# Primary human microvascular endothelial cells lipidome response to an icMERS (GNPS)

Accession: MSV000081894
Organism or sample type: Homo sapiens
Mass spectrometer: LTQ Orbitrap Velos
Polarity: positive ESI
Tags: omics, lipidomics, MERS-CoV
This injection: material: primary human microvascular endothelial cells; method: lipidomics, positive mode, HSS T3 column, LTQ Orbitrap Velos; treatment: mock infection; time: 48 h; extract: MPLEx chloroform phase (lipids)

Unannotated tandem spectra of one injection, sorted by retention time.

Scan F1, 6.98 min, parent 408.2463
(292.182,100)
(292.844,4)
(308.185,7)
(332.256,28)
(334.250,3)
(337.253,2)
(360.253,12)
(361.256,5)
(390.262,11)
(391.271,5)
(393.331,3)
(408.240,6)

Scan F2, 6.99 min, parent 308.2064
(140.156,3)
(206.141,3)
(207.127,100)
(208.161,3)
(210.228,2)
(224.130,51)
(225.195,11)
(232.269,2)
(248.243,2)
(250.213,2)
(252.159,5)
(253.212,3)
(262.255,4)
(263.213,2)
(272.173,4)
(276.238,3)
(290.245,34)
(291.202,38)

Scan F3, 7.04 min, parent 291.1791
(109.137,5)
(117.097,3)
(123.134,9)
(125.088,3)
(127.037,3)
(135.099,3)
(149.059,13)
(151.177,5)
(159.125,3)
(161.176,3)
(163.153,9)
(165.064,3)
(169.081,14)
(173.190,5)
(179.118,30)
(189.170,3)
(195.162,3)
(203.137,3)
(207.081,5)
(209.192,15)
(215.209,3)
(217.181,6)
(221.153,22)
(227.266,3)
(231.039,7)
(233.112,10)
(233.995,4)
(235.081,100)
(245.233,12)
(247.132,4)
(249.167,8)
(255.142,7)
(259.321,4)
(263.140,8)
(273.186,92)
(274.141,11)

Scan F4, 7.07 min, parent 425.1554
(123.083,3)
(210.189,4)
(237.115,2)
(293.122,2)
(309.291,3)
(323.160,4)
(341.057,6)
(351.148,6)
(365.203,6)
(367.283,3)
(379.228,8)
(380.319,3)
(389.288,4)
(390.273,8)
(393.309,3)
(406.665,3)
(407.379,25)
(408.263,100)

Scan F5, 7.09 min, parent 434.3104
(99.107,6)
(101.140,3)
(113.118,2)
(127.130,4)
(135.117,4)
(139.102,3)
(165.175,4)
(166.200,4)
(179.148,2)
(243.232,4)
(262.190,3)
(265.089,2)
(267.177,3)
(269.249,4)
(283.220,3)
(290.219,3)
(291.158,2)
(314.148,2)
(332.409,3)
(350.423,11)
(358.192,4)
(371.322,5)
(374.453,3)
(376.321,100)
(377.466,4)
(383.327,5)
(387.357,5)
(388.282,17)
(389.216,70)
(392.451,5)
(399.313,5)
(402.468,8)
(415.381,7)
(416.465,45)
(417.421,13)
(425.974,6)

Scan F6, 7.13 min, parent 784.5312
(199.069,4)
(293.304,4)
(376.249,7)
(377.332,7)
(379.403,3)
(392.174,9)
(393.412,18)
(398.309,12)
(401.344,3)
(407.346,20)
(408.390,39)
(409.323,100)
(454.101,3)
(480.317,3)
(501.240,3)
(517.810,4)
(556.417,3)
(577.699,3)
(599.588,3)
(625.562,3)
(626.447,3)
(628.806,4)
(632.543,3)
(637.374,3)
(655.059,4)
(686.493,5)
(719.497,4)
(725.329,3)
(733.321,3)
(749.544,15)
(752.200,6)
(754.371,10)
(755.108,34)
(766.376,27)
(767.518,31)
(776.053,3)

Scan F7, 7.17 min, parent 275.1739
(135.171,1)
(137.127,1)
(149.146,3)
(153.044,5)
(163.063,1)
(169.091,1)
(177.161,1)
(187.186,1)
(189.178,1)
(191.150,1)
(201.150,1)
(203.126,1)
(205.203,1)
(207.192,1)
(215.134,2)
(217.176,2)
(218.030,1)
(219.114,14)
(229.144,3)
(231.249,1)
(233.249,2)
(239.169,1)
(247.177,3)
(257.196,12)
(258.130,1)
(275.171,100)

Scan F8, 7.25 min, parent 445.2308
(125.071,8)
(181.196,7)
(185.173,10)
(195.104,11)
(197.222,11)
(239.185,10)
(253.233,10)
(255.225,19)
(295.321,19)
(296.252,15)
(297.208,7)
(313.175,11)
(315.235,8)
(325.229,8)
(329.315,9)
(337.406,8)
(343.407,12)
(345.221,8)
(357.300,9)
(361.367,8)
(365.424,9)
(369.246,17)
(371.218,24)
(375.314,8)
(376.419,20)
(385.323,10)
(387.275,38)
(389.410,7)
(398.337,7)
(399.219,7)
(409.463,17)
(413.156,7)
(417.272,7)
(427.331,100)
(428.278,48)
(429.175,41)

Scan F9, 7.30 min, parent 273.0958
(123.080,6)
(135.079,9)
(139.002,39)
(147.911,6)
(149.059,40)
(157.049,100)
(163.110,10)
(173.095,11)
(175.074,8)
(184.039,6)
(185.044,7)
(187.111,7)
(189.090,9)
(189.127,9)
(199.108,9)
(201.128,12)
(203.105,17)
(203.143,9)
(213.125,14)
(215.106,46)
(215.143,18)
(217.122,18)
(227.105,10)
(227.143,24)
(229.162,8)
(231.103,9)
(231.136,21)
(245.118,12)
(245.152,21)
(255.137,53)
(255.173,17)
(264.260,5)

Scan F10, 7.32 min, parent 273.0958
(149.146,2)
(157.116,2)
(203.029,12)
(213.073,100)
(215.161,4)
(217.226,3)
(229.190,3)
(231.131,5)
(245.204,5)
(255.147,16)
(256.261,2)

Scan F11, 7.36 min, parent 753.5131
(133.086,4)
(137.165,3)
(152.988,3)
(174.870,3)
(180.830,3)
(197.835,3)
(272.022,2)
(276.118,3)
(376.258,57)
(377.261,100)
(378.265,51)
(422.000,3)
(466.173,4)
(512.598,3)
(570.674,4)
(576.168,3)
(753.518,10)

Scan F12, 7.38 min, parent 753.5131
(376.293,54)
(377.286,100)
(378.268,61)
(736.523,3)

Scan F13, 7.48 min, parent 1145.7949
(605.230,13)
(710.621,22)
(718.609,23)
(756.617,31)
(759.767,20)
(782.697,35)
(786.808,30)
(824.039,17)
(835.905,59)
(888.672,18)
(945.821,14)
(971.820,18)
(973.800,39)
(1026.054,100)
(1040.850,44)
(1058.594,33)
(1060.766,30)
(1061.450,19)
(1065.628,34)
(1086.487,16)
(1110.046,48)
(1110.734,22)
(1114.749,16)
(1118.130,52)
(1127.801,27)
(1128.608,13)

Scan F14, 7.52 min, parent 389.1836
(105.069,100)
(106.073,58)
(138.091,12)
(389.185,31)

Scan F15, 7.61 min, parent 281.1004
(89.091,2)
(97.045,8)
(109.134,3)
(119.048,19)
(123.103,7)
(127.083,9)
(135.130,2)
(137.060,7)
(145.054,11)
(146.161,3)
(151.086,3)
(155.180,3)
(165.108,4)
(167.203,2)
(179.208,3)
(181.068,3)
(183.183,3)
(193.218,3)
(195.229,3)
(203.107,3)
(205.137,4)
(207.081,9)
(215.036,3)
(221.207,5)
(223.160,10)
(225.091,2)
(235.144,5)
(239.206,3)
(245.197,17)
(249.145,3)
(253.214,2)
(263.146,100)
(264.114,5)

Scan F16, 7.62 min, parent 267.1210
(81.061,2)
(98.981,9)
(105.041,20)
(111.076,4)
(113.111,3)
(119.027,6)
(121.037,49)
(125.125,2)
(127.153,3)
(129.068,14)
(131.170,3)
(137.100,2)
(139.050,3)
(147.051,22)
(149.190,2)
(151.195,3)
(155.057,20)
(165.132,3)
(169.082,5)
(183.200,3)
(189.154,2)
(191.105,3)
(193.207,4)
(203.235,2)
(207.094,2)
(209.206,9)
(211.069,100)
(221.089,5)
(225.163,3)
(231.180,21)
(235.115,5)
(249.176,61)

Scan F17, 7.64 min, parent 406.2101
(113.137,2)
(123.133,3)
(141.161,2)
(185.235,2)
(227.137,7)
(265.221,2)
(276.222,4)
(277.227,2)
(288.241,2)
(304.148,68)
(305.117,12)
(306.188,19)
(321.393,3)
(322.212,28)
(323.189,2)
(337.332,3)
(346.276,3)
(347.302,3)
(348.293,5)
(350.329,4)
(359.346,4)
(360.439,4)
(361.292,6)
(364.318,2)
(370.306,3)
(371.334,4)
(374.319,2)
(378.337,7)
(387.444,6)
(388.259,100)
(389.195,94)

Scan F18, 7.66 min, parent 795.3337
(409.175,74)
(647.669,3)
(648.572,2)
(735.556,100)
(778.541,76)

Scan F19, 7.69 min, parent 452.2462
(97.106,20)
(99.106,40)
(109.094,8)
(111.121,19)
(113.100,46)
(115.100,13)
(125.061,7)
(131.088,7)
(141.183,10)
(157.096,20)
(298.182,7)
(317.267,7)
(322.204,7)
(326.135,7)
(337.372,10)
(338.342,7)
(340.239,7)
(352.384,9)
(354.196,7)
(362.348,7)
(379.267,9)
(381.318,15)
(382.182,7)
(389.190,10)
(392.290,13)
(393.381,12)
(394.356,14)
(407.239,20)
(416.433,11)
(417.241,14)
(418.303,23)
(420.386,9)
(433.343,15)
(434.393,100)
(435.263,68)
(437.358,11)

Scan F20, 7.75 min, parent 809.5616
(227.141,8)
(228.208,8)
(376.295,14)
(389.030,6)
(395.270,7)
(398.284,50)
(399.325,7)
(409.117,10)
(416.461,7)
(423.318,6)
(432.446,14)
(433.392,19)
(434.210,100)
(614.583,8)
(649.495,31)
(667.625,10)
(679.417,12)
(689.612,7)
(705.410,8)
(711.467,7)
(717.966,7)
(734.457,7)
(747.141,13)
(748.060,12)
(749.393,20)
(750.767,7)
(751.525,21)
(773.476,10)
(774.517,10)
(779.052,19)
(782.466,6)
(790.982,11)
(791.730,40)
(792.656,47)
(793.625,46)
(800.573,8)

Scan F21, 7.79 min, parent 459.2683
(123.113,8)
(137.059,8)
(233.147,8)
(253.124,7)
(255.229,9)
(265.258,7)
(269.230,6)
(287.290,8)
(294.971,6)
(310.352,6)
(319.215,6)
(329.178,6)
(333.297,9)
(337.274,7)
(346.272,6)
(357.294,14)
(367.263,6)
(371.196,12)
(385.186,9)
(387.191,36)
(395.701,7)
(396.397,7)
(399.299,14)
(401.336,22)
(403.186,29)
(413.322,10)
(414.265,14)
(415.357,7)
(417.314,9)
(423.253,11)
(424.373,24)
(427.288,13)
(429.282,7)
(441.264,100)
(442.239,51)
(450.384,7)

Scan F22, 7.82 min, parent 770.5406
(227.205,18)
(376.310,12)
(379.431,9)
(386.244,8)
(392.681,11)
(393.412,43)
(394.455,16)
(395.238,70)
(459.346,13)
(469.432,8)
(471.459,11)
(485.544,17)
(526.282,11)
(538.651,13)
(555.564,11)
(563.534,12)
(566.449,10)
(587.495,8)
(589.726,17)
(626.470,13)
(667.343,11)
(702.321,10)
(711.277,8)
(717.461,22)
(718.525,15)
(721.582,10)
(723.950,19)
(725.594,24)
(734.436,9)
(735.583,16)
(736.218,16)
(738.536,9)
(740.817,38)
(752.595,47)
(753.579,100)
(762.289,49)

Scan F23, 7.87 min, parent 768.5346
(275.060,3)
(308.237,4)
(309.115,2)
(329.356,3)
(374.376,6)
(375.242,7)
(376.371,33)
(385.406,9)
(392.389,46)
(393.346,100)
(395.095,3)
(424.230,3)
(466.302,3)
(467.307,8)
(514.469,2)
(581.609,3)
(585.429,3)
(649.611,13)
(713.590,4)
(721.303,3)
(738.595,7)
(750.690,10)
(751.668,44)

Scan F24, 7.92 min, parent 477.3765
(102.139,100)
(191.105,3)
(209.151,3)
(348.316,3)
(364.300,11)
(365.263,6)
(376.265,13)
(377.314,2)
(419.265,2)
(421.144,4)
(439.351,3)
(442.412,2)
(458.402,2)
(459.314,9)
(460.287,8)
(477.377,7)

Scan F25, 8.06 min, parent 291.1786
(131.040,6)
(149.126,5)
(151.179,4)
(164.137,2)
(169.142,8)
(170.092,6)
(180.155,3)
(192.166,3)
(203.250,2)
(206.193,3)
(209.142,100)
(210.159,35)
(217.260,4)
(218.215,4)
(219.079,7)
(222.189,5)
(223.074,4)
(232.187,4)
(233.293,3)
(235.187,12)
(236.102,26)
(236.917,2)
(249.241,3)
(251.316,2)
(264.185,3)
(273.112,3)
(274.203,54)
(275.241,35)

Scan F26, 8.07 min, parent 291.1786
(109.134,3)
(123.166,4)
(141.167,2)
(149.144,11)
(151.189,5)
(163.160,7)
(165.143,2)
(169.132,15)
(175.212,2)
(177.190,3)
(179.077,25)
(189.136,4)
(191.204,2)
(193.108,2)
(203.181,3)
(207.159,3)
(209.180,9)
(217.245,3)
(221.261,14)
(231.080,5)
(233.179,7)
(235.081,100)
(245.168,7)
(249.188,8)
(255.261,6)
(259.291,3)
(263.235,6)
(273.199,56)
(274.215,6)

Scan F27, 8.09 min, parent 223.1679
(109.109,6)
(111.147,3)
(113.147,3)
(121.150,7)
(125.099,4)
(127.098,4)
(137.079,9)
(139.159,8)
(147.136,13)
(149.112,11)
(153.105,11)
(161.205,3)
(165.118,25)
(167.180,19)
(177.158,15)
(179.163,7)
(181.148,7)
(187.152,9)
(205.179,100)
(207.157,3)

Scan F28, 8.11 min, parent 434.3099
(99.097,3)
(139.072,2)
(158.168,3)
(165.065,3)
(180.192,3)
(181.147,3)
(199.094,2)
(210.159,3)
(211.257,3)
(216.132,2)
(231.227,3)
(265.313,2)
(274.196,2)
(276.269,6)
(293.244,3)
(299.213,2)
(301.293,2)
(314.356,4)
(332.263,3)
(350.361,6)
(371.407,3)
(374.393,4)
(376.270,100)
(376.945,3)
(383.045,2)
(384.888,5)
(388.076,3)
(389.262,8)
(392.332,4)
(399.360,4)
(400.334,3)
(415.681,7)
(416.377,41)
(417.297,14)

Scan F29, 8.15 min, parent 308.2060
(109.082,2)
(115.058,8)
(119.033,2)
(151.126,4)
(161.109,4)
(193.222,4)
(195.138,9)
(207.146,3)
(208.089,3)
(221.124,66)
(225.185,3)
(227.102,2)
(231.182,3)
(235.132,3)
(249.269,3)
(251.135,8)
(253.175,100)
(263.225,13)
(273.205,10)
(277.194,50)
(281.308,3)
(291.237,52)

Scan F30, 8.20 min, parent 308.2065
(99.048,2)
(119.011,4)
(121.030,2)
(123.058,4)
(151.142,4)
(177.220,2)
(192.237,3)
(206.135,6)
(207.105,100)
(208.135,4)
(215.879,3)
(220.095,4)
(221.164,7)
(224.130,48)
(225.190,15)
(230.253,2)
(232.252,3)
(235.068,3)
(248.272,2)
(250.260,5)
(252.203,7)
(253.077,13)
(262.223,7)
(266.103,4)
(271.073,3)
(272.183,8)
(273.223,4)
(276.287,4)
(277.272,2)
(280.240,4)
(290.186,55)
(291.173,56)
(293.327,2)
